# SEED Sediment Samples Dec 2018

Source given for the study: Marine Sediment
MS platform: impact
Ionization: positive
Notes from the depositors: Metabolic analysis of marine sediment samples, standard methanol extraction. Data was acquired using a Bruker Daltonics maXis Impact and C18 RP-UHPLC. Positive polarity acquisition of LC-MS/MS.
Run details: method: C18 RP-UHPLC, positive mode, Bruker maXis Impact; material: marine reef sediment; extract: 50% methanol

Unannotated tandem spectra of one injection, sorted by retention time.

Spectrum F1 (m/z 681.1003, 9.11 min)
# m/z,интенсивность [%]
200.9532,4
216.9235,3
226.9504,3
453.3181,2
497.3460,4
541.3698,6
581.3401,2
581.6822,4
582.0143,3
585.4095,2
636.7279,3
637.0795,2
678.4604,3
681.1002,100

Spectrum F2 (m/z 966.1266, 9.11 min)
# m/z,интенсивность [%]
158.9634,1
200.9553,1
226.9506,2
307.2646,3
352.9204,1
420.8919,1
816.4978,2
817.0020,3
817.5015,1
899.5829,2
900.0912,2
900.5826,2
901.0905,1
966.1264,100

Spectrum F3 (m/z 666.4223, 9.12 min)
# m/z,интенсивность [%]
158.9651,3
200.9521,9
226.9525,6
311.2972,3
497.3505,8
541.3715,7
566.6702,4
585.4022,5
632.4077,3
662.9205,4
663.4337,30
663.9324,14
664.4467,58
666.4235,100

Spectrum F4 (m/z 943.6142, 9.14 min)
# m/z,интенсивность [%]
158.9657,1
199.1711,1
200.9555,1
226.9535,2
307.2678,2
308.2664,1
794.4822,3
794.9852,3
795.4870,1
877.5704,3
878.0723,2
878.5739,1
879.0806,1
943.6131,100

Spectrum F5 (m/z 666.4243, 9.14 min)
# m/z,интенсивность [%]
158.9649,5
200.9520,16
226.9537,6
311.2958,5
453.3234,5
497.3506,13
498.3536,5
541.3703,6
622.0639,4
622.4019,4
641.7397,4
663.4356,18
664.4487,71
666.4238,100

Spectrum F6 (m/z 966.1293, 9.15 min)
# m/z,интенсивность [%]
158.9643,2
200.9533,3
216.9218,2
226.9534,8
307.2661,4
352.9197,2
816.5009,2
899.5884,19
900.0875,20
900.5862,10
901.0864,4
905.6251,2
963.6295,2
966.1268,100

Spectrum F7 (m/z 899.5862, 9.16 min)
# m/z,интенсивность [%]
199.1702,2
200.9526,1
226.9519,3
227.1992,1
307.2652,2
420.9044,1
750.4609,7
750.9625,4
751.4617,2
751.9604,1
833.5495,1
834.0482,1
863.0676,1
899.5854,100

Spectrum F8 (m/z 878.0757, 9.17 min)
# m/z,интенсивность [%]
133.0862,1
226.9515,2
307.2650,2
308.2704,1
336.9241,1
472.9036,1
728.4481,6
728.9528,4
729.4532,3
840.5544,1
841.0607,1
841.5529,1
876.5695,1
878.0748,100

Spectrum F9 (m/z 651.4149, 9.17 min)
# m/z,интенсивность [%]
158.9646,7
174.9564,9
184.8934,8
252.8777,10
307.2667,11
453.3215,7
497.3511,20
541.3740,9
615.4088,12
619.4056,14
626.7377,13
627.0745,13
648.4620,8
651.4167,100

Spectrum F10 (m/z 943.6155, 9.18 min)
# m/z,интенсивность [%]
158.9658,3
200.9516,3
216.9236,3
226.9522,8
307.2662,5
404.9153,3
855.5563,2
856.0594,6
856.5634,4
877.5756,20
878.0765,20
878.5771,11
879.0846,3
943.6140,100

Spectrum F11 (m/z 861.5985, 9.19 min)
# m/z,интенсивность [%]
226.9544,1
833.5430,2
834.0466,1
861.5977,100

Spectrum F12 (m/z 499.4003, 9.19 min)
# m/z,интенсивность [%]
90.9771,5
158.9644,12
184.8878,5
226.9517,10
252.8779,3
497.2847,2
497.3741,1
499.4000,100

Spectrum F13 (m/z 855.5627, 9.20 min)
# m/z,интенсивность [%]
199.1711,3
200.9539,2
226.9525,4
227.2033,2
307.2649,2
310.9268,3
378.9187,4
446.9014,2
706.4402,8
706.9338,7
789.5204,4
818.5446,4
819.0471,3
855.5606,100

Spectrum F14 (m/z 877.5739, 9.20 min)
# m/z,интенсивность [%]
158.9624,3
200.9532,3
226.9513,6
336.9282,3
728.4453,5
728.9508,3
811.5328,4
812.0413,7
812.5350,3
840.5624,4
841.0552,5
841.5524,4
875.5847,2
877.5732,100

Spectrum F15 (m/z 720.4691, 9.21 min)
# m/z,интенсивность [%]
174.9514,1
200.9527,1
227.2021,4
307.2674,1
310.9324,1
320.8663,1
378.8279,1
378.9155,1
620.8880,1
683.4329,1
686.4603,2
686.9678,1
718.7888,25
720.4685,100

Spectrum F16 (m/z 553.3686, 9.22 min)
# m/z,интенсивность [%]
90.9788,2
158.9653,5
184.8912,2
216.9241,2
226.9505,6
280.8956,2
339.3258,2
340.3332,2
511.2990,3
550.6323,13
551.3605,2
551.6426,9
553.3679,100

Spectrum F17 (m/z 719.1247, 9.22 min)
# m/z,интенсивность [%]
174.9531,7
200.9525,6
226.9527,4
227.2016,10
252.8764,4
307.2659,4
310.9308,6
320.8617,3
683.9230,3
684.4460,4
686.4644,4
686.9604,3
704.4495,3
719.1221,100

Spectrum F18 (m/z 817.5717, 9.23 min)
# m/z,интенсивность [%]
226.9524,1
789.5275,1
817.5714,100

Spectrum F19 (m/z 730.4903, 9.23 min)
# m/z,интенсивность [%]
226.9528,8
320.8645,9
689.4337,6
689.7741,6
698.4555,62
698.9570,55
699.4547,24
699.9564,7
704.1150,17
704.4492,35
704.7824,44
705.1121,11
705.4489,7
730.4914,100

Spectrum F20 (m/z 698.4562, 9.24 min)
# m/z,интенсивность [%]
158.9644,1
200.9538,1
226.9530,3
227.2004,3
228.2094,1
664.4529,1
664.9527,1
674.7634,1
675.0956,1
698.4565,100

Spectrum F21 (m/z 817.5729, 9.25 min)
# m/z,интенсивность [%]
158.9661,3
200.9543,2
216.9216,3
226.9516,2
352.9050,1
698.4602,2
748.4784,1
752.5169,2
753.0059,2
787.0091,1
789.5118,2
792.8441,1
815.5530,1
817.5726,100

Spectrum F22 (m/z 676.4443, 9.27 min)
# m/z,интенсивность [%]
200.9539,3
226.9537,1
227.2028,3
336.9277,1
656.0911,1
656.4196,1
674.7641,8
676.4437,100

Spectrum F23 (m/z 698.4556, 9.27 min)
# m/z,интенсивность [%]
158.9640,8
200.9537,4
226.9519,22
307.2667,5
656.4241,3
664.4490,9
664.9462,5
674.7598,37
675.0946,31
675.4312,28
675.7653,12
676.1043,3
696.4560,3
698.4569,100

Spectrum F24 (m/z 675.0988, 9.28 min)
# m/z,интенсивность [%]
200.9536,38
216.9211,4
227.2024,32
336.9302,12
576.3575,5
639.4052,7
639.9063,7
642.4380,5
656.0876,10
656.4106,6
656.7592,6
657.0899,4
672.1032,5
675.0972,100

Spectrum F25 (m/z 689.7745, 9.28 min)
# m/z,интенсивность [%]
158.9655,14
216.9243,17
226.9538,25
641.4117,10
654.4319,56
654.9345,44
655.4325,21
655.9422,7
671.0981,10
686.4612,47
686.9672,48
687.4702,39
687.9710,8
689.7744,100

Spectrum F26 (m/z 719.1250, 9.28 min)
# m/z,интенсивность [%]
174.9548,5
200.9522,8
226.9519,9
310.9334,5
654.4285,20
654.9342,6
655.4342,9
674.7592,15
675.1009,13
675.4432,6
675.7693,6
686.4662,6
716.4735,5
719.1241,100

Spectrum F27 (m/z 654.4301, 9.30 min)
# m/z,интенсивность [%]
227.2021,3
654.4301,100

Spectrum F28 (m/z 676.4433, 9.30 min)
# m/z,интенсивность [%]
158.9634,2
200.9531,22
226.9566,2
227.2017,4
307.2666,2
336.9287,6
642.9379,1
656.0875,4
656.4221,3
657.0933,1
673.4302,2
673.9446,1
674.7632,23
676.4434,100

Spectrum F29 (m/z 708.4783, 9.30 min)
# m/z,интенсивность [%]
199.1716,7
200.9537,10
227.2025,9
660.0884,5
660.4218,6
676.4423,12
676.9447,8
689.4382,16
689.7761,10
690.1047,11
704.7828,7
705.1179,13
705.4487,10
708.4771,100

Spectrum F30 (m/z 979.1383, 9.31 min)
# m/z,интенсивность [%]
90.9770,2
158.9655,4
200.9560,3
226.9530,7
307.2649,3
362.9319,1
368.8907,2
430.9146,2
907.6039,2
913.1037,1
975.6666,3
976.6849,2
977.1386,2
979.1392,100

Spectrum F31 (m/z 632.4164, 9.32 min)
# m/z,интенсивность [%]
226.9521,1
227.2027,3
612.0628,1
612.3934,1
632.4166,100

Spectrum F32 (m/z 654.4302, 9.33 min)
# m/z,интенсивность [%]
158.9640,1
200.9550,1
226.9547,1
227.2007,3
597.7200,1
612.0558,2
612.3970,1
612.7285,1
620.4151,1
630.7299,1
631.0692,1
651.4277,1
652.4203,1
654.4298,100

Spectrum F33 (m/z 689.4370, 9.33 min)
# m/z,интенсивность [%]
158.9642,12
216.9267,27
218.9212,7
226.9529,42
352.8981,12
632.4193,8
645.4153,7
654.4296,82
654.9318,53
655.4361,18
686.4734,100
686.9658,82
687.4666,45
689.4380,93

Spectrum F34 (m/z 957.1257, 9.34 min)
# m/z,интенсивность [%]
140.0699,2
158.9641,5
200.9518,2
216.9256,2
226.9539,7
307.2669,3
410.8658,2
885.5780,1
891.0876,2
928.6221,2
953.6997,17
954.7042,10
955.6121,2
957.1262,100

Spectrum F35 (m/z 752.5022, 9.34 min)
# m/z,интенсивность [%]
158.9650,2
200.9556,2
216.9247,7
226.9532,7
307.2667,6
339.3310,4
632.4163,5
632.9131,4
709.3845,2
733.8027,2
749.4932,2
750.4902,2
750.9890,2
752.5031,100

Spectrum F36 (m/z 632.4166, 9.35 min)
# m/z,интенсивность [%]
158.9657,1
226.9525,1
227.2025,3
228.2051,1
612.0638,1
612.3925,1
630.7410,1
632.4166,100

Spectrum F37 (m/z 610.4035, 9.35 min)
# m/z,интенсивность [%]
200.9533,1
227.2023,2
610.4034,100

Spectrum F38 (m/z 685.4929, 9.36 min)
# m/z,интенсивность [%]
158.9639,1
216.9222,1
226.9513,1
660.0912,1
660.4245,1
660.7541,1
685.4931,100

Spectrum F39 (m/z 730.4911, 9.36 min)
# m/z,интенсивность [%]
200.9559,5
226.9523,6
320.8685,6
388.8566,3
610.4055,9
610.9047,8
611.4064,3
664.4626,2
698.4476,5
704.7866,2
727.4772,3
727.9744,4
728.4771,6
730.4908,100

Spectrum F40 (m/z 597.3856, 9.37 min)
# m/z,интенсивность [%]
158.9639,3
190.9243,2
200.9534,12
226.9530,4
227.2022,100
228.2064,14
229.2102,2
333.1890,2
497.3471,5
498.3619,2
541.3815,4
585.4018,3
595.3685,2
597.3846,27

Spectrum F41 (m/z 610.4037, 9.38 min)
# m/z,интенсивность [%]
200.9528,1
227.2028,2
610.4034,100

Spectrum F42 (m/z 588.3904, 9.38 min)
# m/z,интенсивность [%]
227.2020,2
588.3899,100

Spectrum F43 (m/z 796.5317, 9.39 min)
# m/z,интенсивность [%]
90.9769,1
158.9644,1
200.9542,1
226.9529,2
307.2650,2
320.8672,1
588.8902,1
589.3925,1
647.4047,13
647.9064,8
648.4031,5
648.9146,1
793.1879,1
796.5304,100

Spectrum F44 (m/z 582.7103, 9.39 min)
# m/z,интенсивность [%]
183.1760,4
184.8917,6
226.9510,2
227.2024,100
228.2050,9
242.8490,3
252.8808,5
310.8328,2
312.8353,2
320.8702,2
333.1876,2
497.3498,6
541.3793,3
582.7097,28

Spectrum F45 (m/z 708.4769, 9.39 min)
# m/z,интенсивность [%]
90.9765,5
174.9505,4
200.9545,17
226.9525,7
307.2655,9
368.8860,4
588.3898,17
588.8932,13
589.3871,3
610.4061,4
676.4473,6
705.1153,3
706.9633,4
708.4761,100

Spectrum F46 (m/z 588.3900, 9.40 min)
# m/z,интенсивность [%]
227.2022,2
588.3895,100

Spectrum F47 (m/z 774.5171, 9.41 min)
# m/z,интенсивность [%]
158.9638,1
200.9523,1
226.9525,4
307.2653,1
362.9266,1
368.8891,1
588.3920,1
588.8849,1
625.3895,17
625.8916,10
626.3941,4
626.8916,2
771.5248,1
774.5167,100

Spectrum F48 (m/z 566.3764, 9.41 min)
# m/z,интенсивность [%]
226.9522,1
227.2029,1
566.3763,100

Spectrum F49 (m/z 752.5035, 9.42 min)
# m/z,интенсивность [%]
216.9238,1
218.9219,1
226.9539,1
307.2661,1
603.3774,17
603.8804,11
604.3795,5
604.8807,1
752.5030,100

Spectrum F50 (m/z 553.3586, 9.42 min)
# m/z,интенсивность [%]
90.9781,2
158.9665,3
216.9237,4
226.9516,5
227.2019,100
228.2048,15
282.2802,2
333.1931,3
497.3524,4
498.3496,2
541.3792,6
550.6356,15
551.6341,6
553.3575,25

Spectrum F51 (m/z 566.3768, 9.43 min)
# m/z,интенсивность [%]
227.2029,1
566.3760,100

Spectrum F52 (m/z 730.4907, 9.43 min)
# m/z,интенсивность [%]
200.9544,1
226.9548,1
307.2665,2
320.8690,1
321.2404,1
566.3735,1
566.8782,1
581.3648,20
581.8671,14
582.3657,5
582.8699,1
730.4901,100

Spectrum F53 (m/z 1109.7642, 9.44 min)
# m/z,интенсивность [%]
226.9533,1
227.2014,1
1109.7642,100

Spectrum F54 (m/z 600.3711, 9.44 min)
# m/z,интенсивность [%]
90.9773,1
190.9234,2
200.9536,14
226.9546,2
326.8995,1
566.3762,100
566.8780,69
567.3775,23
567.8806,6
568.3779,2
597.4385,38
598.4436,14

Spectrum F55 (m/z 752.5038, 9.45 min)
# m/z,интенсивность [%]
216.9245,2
226.9532,3
409.2967,2
453.3233,3
497.3489,3
541.3759,2
585.4008,1
603.3781,1
603.8782,1
686.4680,2
686.9605,1
749.1476,1
749.4849,1
752.5042,100

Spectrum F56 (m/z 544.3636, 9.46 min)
# m/z,интенсивность [%]
227.2025,1
544.3629,100

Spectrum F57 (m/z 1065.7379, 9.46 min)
# m/z,интенсивность [%]
227.2024,1
1065.7382,100

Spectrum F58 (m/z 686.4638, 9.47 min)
# m/z,интенсивность [%]
216.9261,1
226.9518,1
307.2671,1
321.2447,1
537.3373,21
537.8391,12
538.3417,3
538.8379,1
544.3655,1
686.4632,100

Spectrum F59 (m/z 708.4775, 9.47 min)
# m/z,интенсивность [%]
200.9554,3
216.9217,1
226.9544,1
307.2639,1
453.3221,1
497.3528,2
541.3734,2
544.3606,2
544.8682,1
559.3503,9
559.8566,5
560.3526,3
585.4033,1
708.4771,100

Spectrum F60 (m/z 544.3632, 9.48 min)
# m/z,интенсивность [%]
90.9782,1
158.9643,1
200.9527,2
216.9238,1
227.2031,1
252.8817,1
544.3626,100

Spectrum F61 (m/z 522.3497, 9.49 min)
# m/z,интенсивность [%]
184.8906,1
227.2018,1
522.3491,100

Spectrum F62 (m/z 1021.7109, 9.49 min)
# m/z,интенсивность [%]
1021.7117,100

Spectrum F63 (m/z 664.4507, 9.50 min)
# m/z,интенсивность [%]
90.9764,1
158.9655,3
184.8885,1
200.9531,3
226.9531,5
311.2995,1
321.2463,1
336.9269,1
515.3239,20
515.8252,9
516.3234,3
516.8320,2
522.3446,1
664.4503,100

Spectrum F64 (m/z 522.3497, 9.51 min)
# m/z,интенсивность [%]
184.8891,2
200.9549,1
227.2005,2
252.8774,3
522.3497,100

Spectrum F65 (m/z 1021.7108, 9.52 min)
# m/z,интенсивность [%]
1021.7115,100

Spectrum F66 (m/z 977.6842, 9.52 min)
# m/z,интенсивность [%]
977.6847,100

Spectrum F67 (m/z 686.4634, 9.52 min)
# m/z,интенсивность [%]
200.9586,2
216.9234,3
218.9236,3
226.9518,4
365.2662,2
409.2991,7
453.3262,4
497.3475,3
498.3496,2
515.3234,2
541.3757,2
666.7625,2
683.4393,2
686.4644,100

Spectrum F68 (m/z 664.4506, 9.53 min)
# m/z,интенсивность [%]
158.9656,3
200.9533,6
226.9528,6
252.8797,2
311.2956,1
409.2974,2
453.3241,4
454.3291,1
497.3463,3
498.3472,1
541.3799,4
542.3812,2
585.4024,2
664.4498,100

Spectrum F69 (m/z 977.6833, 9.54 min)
# m/z,интенсивность [%]
227.2016,1
977.6840,100

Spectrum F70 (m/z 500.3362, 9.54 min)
# m/z,интенсивность [%]
90.9770,15
158.9646,20
182.8961,2
184.8908,6
185.8914,1
226.8765,1
226.9534,15
227.2069,1
227.9582,1
252.8794,7
320.8725,1
500.3352,100

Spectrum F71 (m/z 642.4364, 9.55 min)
# m/z,интенсивность [%]
200.9544,6
226.9525,2
252.8732,2
453.3210,4
497.3545,6
498.3546,2
541.3745,3
542.3738,2
585.4017,1
586.3961,2
621.0670,2
629.4230,1
640.4489,58
642.4376,100

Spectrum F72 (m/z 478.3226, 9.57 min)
# m/z,интенсивность [%]
80.9477,12
90.9782,13
140.0689,12
158.9626,10
478.3183,100

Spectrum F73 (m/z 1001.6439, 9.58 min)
# m/z,интенсивность [%]
226.9510,1
933.6559,100
934.6607,51
935.6652,15
936.6630,3
997.7253,4
998.7315,5
999.7334,2

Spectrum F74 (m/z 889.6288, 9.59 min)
# m/z,интенсивность [%]
889.6300,100
890.0295,1

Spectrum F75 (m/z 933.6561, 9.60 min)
# m/z,интенсивность [%]
226.9532,1
227.2032,1
933.6559,100

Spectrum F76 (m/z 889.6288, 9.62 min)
# m/z,интенсивность [%]
889.6292,100
890.0289,1

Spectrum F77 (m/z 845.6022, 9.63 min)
# m/z,интенсивность [%]
845.6025,100
845.9920,1

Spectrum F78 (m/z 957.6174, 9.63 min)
# m/z,интенсивность [%]
158.9624,6
200.9543,4
216.9236,3
226.9554,8
446.9086,3
845.6016,7
846.6009,3
889.6313,100
890.6308,45
891.6311,15
892.6394,4
953.6972,29
954.7001,32
955.6985,15

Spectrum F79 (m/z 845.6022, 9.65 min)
# m/z,интенсивность [%]
845.6032,100
845.9925,2
846.0923,1

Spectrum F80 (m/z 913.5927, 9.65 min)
# m/z,интенсивность [%]
226.9517,1
845.6014,100
846.6052,46
847.6075,13
848.6089,3
909.6719,3
910.6710,3
911.6805,1
913.5981,3

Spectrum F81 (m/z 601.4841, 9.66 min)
# m/z,интенсивность [%]
64.9779,6
90.9768,8
158.9649,11
184.8892,5
190.9226,8
200.9525,73
226.9525,27
258.9131,5
321.2421,53
322.2508,7
326.8996,5
598.4033,8
599.4116,4
601.4839,100

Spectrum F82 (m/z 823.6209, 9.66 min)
# m/z,интенсивность [%]
158.9628,2
200.9544,1
216.9227,2
226.9518,3
227.2015,100
228.2045,15
229.2098,2
271.2280,1
352.9058,1
523.3646,5
524.3724,2
788.0259,2
821.6166,47
823.6192,7

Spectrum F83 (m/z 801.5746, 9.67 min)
# m/z,интенсивность [%]
801.5757,100
801.9541,1

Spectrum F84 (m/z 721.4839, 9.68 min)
# m/z,интенсивность [%]
90.9760,18
158.9650,15
200.9523,17
216.9238,13
226.9526,22
310.9276,13
320.8661,9
378.8207,10
378.9174,10
718.7857,15
719.1206,29
719.4646,10
719.7913,11
721.4822,100

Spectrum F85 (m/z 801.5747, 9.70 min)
# m/z,интенсивность [%]
801.5753,100
801.9545,1
802.0513,1

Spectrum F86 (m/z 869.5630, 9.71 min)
# m/z,интенсивность [%]
158.9631,5
200.9508,7
226.9524,19
264.9309,2
362.9304,4
394.8935,2
667.4902,2
801.5751,100
802.5801,46
803.5833,12
804.5723,2
865.6371,5
866.6497,8
869.5725,20

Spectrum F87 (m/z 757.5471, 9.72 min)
# m/z,интенсивность [%]
757.5479,100
757.9156,2
758.0105,1

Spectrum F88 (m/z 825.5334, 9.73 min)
# m/z,интенсивность [%]
216.9231,2
226.9519,3
352.8984,1
757.5464,100
758.5500,45
759.5523,11
760.5555,2

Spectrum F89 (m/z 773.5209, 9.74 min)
# m/z,интенсивность [%]
90.9764,3
158.9632,8
200.9530,11
216.9207,2
226.9511,37
336.9298,2
362.9296,3
368.8885,2
430.9146,3
472.9038,2
743.4893,3
743.9993,4
771.5253,2
773.5214,100

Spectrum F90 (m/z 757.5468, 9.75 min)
# m/z,интенсивность [%]
757.5469,100

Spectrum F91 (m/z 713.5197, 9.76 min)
# m/z,интенсивность [%]
713.5204,100
